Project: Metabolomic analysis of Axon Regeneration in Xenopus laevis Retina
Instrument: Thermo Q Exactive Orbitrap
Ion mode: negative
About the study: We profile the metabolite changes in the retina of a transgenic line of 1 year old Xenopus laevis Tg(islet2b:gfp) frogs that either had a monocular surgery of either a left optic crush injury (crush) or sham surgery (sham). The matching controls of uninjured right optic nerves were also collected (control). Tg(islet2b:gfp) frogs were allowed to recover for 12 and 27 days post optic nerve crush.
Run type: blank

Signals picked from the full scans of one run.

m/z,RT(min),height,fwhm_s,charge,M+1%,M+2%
203.8437,3.88,3.7e4,25,-,-,-
161.8642,3.88,3.5e4,46,-,-,-
201.8210,3.88,3.4e4,38,-,-,-
155.8698,3.88,3.3e4,59,-,-,-
203.7984,3.88,3.2e4,36,-,-,-
256.8217,3.92,3.2e4,38,-,-,-
119.9926,3.92,3.1e4,31,-,-,-
219.8548,3.96,4.4e4,18,-,-,-
250.1114,3.96,4.2e4,43,-,-,-
172.0974,3.96,3.1e4,31,-,-,-
172.1096,4.01,4.4e4,49,-,-,-
311.9746,4.01,3.9e4,41,-,-,-
186.9311,4.01,3.7e4,51,-,-,-
172.0640,4.09,4.5e4,48,-,-,-
296.7466,4.09,3.9e4,51,-,-,-
294.7496,4.09,3.8e4,36,-,-,-
91.2966,4.09,3.2e4,20,-,-,-
172.8311,4.09,3.2e4,25,-,-,-
175.0603,4.13,4.2e4,15,-,-,-
157.0496,4.18,4.3e4,48,-,-,-
181.8990,4.18,4.2e4,36,-,-,-
87.6936,4.22,4.4e4,28,-,-,-
87.6942,4.22,4.2e4,15,-,-,-
90.6161,4.22,3.7e4,18,-,-,-
100.9033,4.22,3.7e4,20,-,-,-
90.6861,4.22,3.5e4,28,-,-,-
90.7023,4.22,3.4e4,23,-,-,-
90.5790,4.22,3.4e4,36,-,-,-
90.7150,4.22,3.3e4,48,-,-,-
91.2430,4.22,3.2e4,20,-,-,-
90.7487,4.22,3.2e4,36,-,-,-
90.4869,4.22,3.2e4,36,-,-,-
90.4569,4.22,3.2e4,36,-,-,-
90.5239,4.22,3.1e4,46,-,-,-
90.6067,4.22,3.1e4,48,-,-,-
157.8621,4.26,4.0e4,46,-,-,-
90.7290,4.26,3.4e4,28,-,-,-
91.2654,4.26,3.3e4,33,-,-,-
90.4508,4.26,3.2e4,15,-,-,-
90.7851,4.26,3.2e4,15,-,-,-
